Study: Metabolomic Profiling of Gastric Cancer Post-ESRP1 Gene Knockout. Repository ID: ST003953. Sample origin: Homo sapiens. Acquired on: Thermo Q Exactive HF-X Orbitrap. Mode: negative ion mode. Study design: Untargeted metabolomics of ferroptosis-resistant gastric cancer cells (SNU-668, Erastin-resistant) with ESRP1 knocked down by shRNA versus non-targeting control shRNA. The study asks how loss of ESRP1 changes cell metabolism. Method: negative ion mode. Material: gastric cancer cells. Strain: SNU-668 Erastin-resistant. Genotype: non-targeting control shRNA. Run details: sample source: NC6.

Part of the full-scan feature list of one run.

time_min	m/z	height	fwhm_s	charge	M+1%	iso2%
0.46	502.6452	7.1e5	2	-	-	-
0.46	272.7952	7.1e5	2	-	-	-
0.46	420.7075	7.1e5	7	-	-	-
0.46	350.7864	7.0e5	2	-	-	-
0.46	424.7186	6.9e5	3	-	-	-
0.46	428.7122	6.6e5	2	-	-	-
0.46	140.9172	6.5e5	7	-	-	-
0.46	484.6730	6.5e5	2	-	-	-
0.46	364.7459	6.4e5	9	-	-	-
0.46	240.7929	6.3e5	3	-	-	-
0.46	344.7304	6.2e5	2	-	-	-
0.46	72.0080	6.1e5	2	-	-	-
0.46	422.7044	6.0e5	8	-	-	-
0.46	360.7045	5.9e5	3	-	-	-
0.46	402.7363	5.6e5	8	-	-	-
0.46	285.9034	5.1e5	2	-	-	-
0.46	296.8215	4.3e5	7	-	-	-
0.46	182.8340	4.2e5	2	-	-	-
0.46	304.7431	4.0e5	6	-	-	-
0.46	354.7799	3.9e5	6	-	-	-
0.46	316.7227	3.8e5	3	-	-	-
0.46	204.9783	3.7e5	3	-	-	-
0.46	223.9939	3.6e5	2	-	-	-
0.46	227.9445	3.5e5	3	-	-	-
0.46	113.0346	3.7e6	2	-	-	-
0.46	124.0064	3.5e6	3	-	-	-
0.46	268.8009	3.4e6	4	-	-	-
0.46	214.0481	3.2e6	4	-	-	-
0.46	114.0186	2.9e6	2	-	-	-
0.46	272.8426	2.8e6	8	-	-	-
0.46	188.0670	2.7e6	2	-	-	-
0.46	288.8165	2.5e6	8	-	-	-
0.46	346.7747	2.3e6	8	-	-	-
0.46	176.0089	1.9e6	2	-	-	-
0.46	203.0200	1.8e6	2	-	-	-
0.46	330.8008	1.8e6	8	-	-	-
0.46	166.8598	1.7e6	7	-	-	-
0.46	154.8799	1.7e6	8	-	-	-
0.46	228.8605	1.6e6	9	-	-	-
0.46	127.0503	1.6e6	2	-	-	-
0.46	344.7778	1.6e6	9	-	-	-
0.46	191.0668	1.5e6	2	-	-	-
0.46	404.7332	1.3e6	3	-	-	-
0.46	191.9854	1.3e6	3	-	-	-
0.46	230.8577	1.2e6	10	-	-	-
0.46	362.7488	1.2e6	8	-	-	-
0.46	342.7334	1.0e6	2	-	-	-
0.46	290.8137	1.0e6	9	-	-	-
0.46	409.8820	1.0e6	2	-	-	-
0.46	274.8397	1.0e6	9	-	-	-
0.46	211.9704	9.6e5	3	-	-	-
0.46	393.9077	8.9e5	3	-	-	-
0.46	138.9201	8.6e5	8	-	-	-
0.46	190.0382	8.1e5	2	-	-	-
0.46	397.9497	7.6e5	2	-	-	-
0.46	407.8846	6.8e5	3	-	-	-
0.46	169.0192	5.7e5	2	-	-	-
0.46	333.9526	5.6e5	3	-	-	-
0.46	272.0073	5.6e5	9	-	-	-
0.46	251.0050	5.4e5	3	-	-	-
0.46	132.9225	5.4e5	5	-	-	-
0.46	277.9910	5.0e5	2	-	-	-
0.46	418.7099	5.0e5	3	-	-	-
0.46	356.8243	4.2e5	3	-	-	-
0.46	205.9624	4.1e5	3	-	-	-
0.46	527.8435	3.8e5	2	-	-	-
0.47	292.0722	3.8e6	2	-	-	-
0.47	225.9860	2.8e6	2	-	-	-
0.47	168.8355	2.8e6	3	-	-	-
0.47	168.0271	2.8e6	3	-	-	-
0.47	172.8986	2.5e6	11	-	-	-
0.47	167.0222	1.8e6	3	-	-	-
0.47	202.0828	1.7e6	2	-	-	-
0.47	219.0451	1.6e6	2	-	-	-
0.47	287.9868	1.5e6	2	-	-	-
0.47	300.0487	1.4e6	3	-	-	-
0.47	181.0378	1.3e6	2	-	-	-
0.47	395.9525	1.0e6	2	-	-	-
0.47	337.9942	9.7e5	2	-	-	-
0.47	275.9939	9.2e5	4	-	-	-
0.47	246.0730	8.6e5	3	-	-	-
0.47	259.1046	8.2e5	2	-	-	-
0.47	122.9843	7.9e5	10	-	-	-
0.47	411.9268	7.4e5	4	-	-	-
0.47	165.0398	7.3e5	2	-	-	-
0.47	471.8822	7.2e5	2	-	-	-
0.47	181.0711	6.5e5	2	-	-	-
0.47	455.9083	5.8e5	3	-	-	-
0.47	99.9247	5.1e5	2	-	-	-
0.47	411.8788	5.1e5	5	-	-	-
0.47	413.9235	4.7e5	5	-	-	-
0.47	515.9107	4.6e5	2	-	-	-
0.47	285.9421	4.6e5	2	-	-	-
0.47	395.9042	4.2e5	3	-	-	-
0.47	529.8405	3.7e5	6	-	-	-
0.47	351.9235	3.3e5	2	-	-	-
0.47	128.8912	3.2e5	3	-	-	-
0.48	187.0373	3.4e6	2	-	-	-
0.48	199.8044	3.0e6	2	-	-	-
0.48	164.8353	2.7e6	3	-	-	-
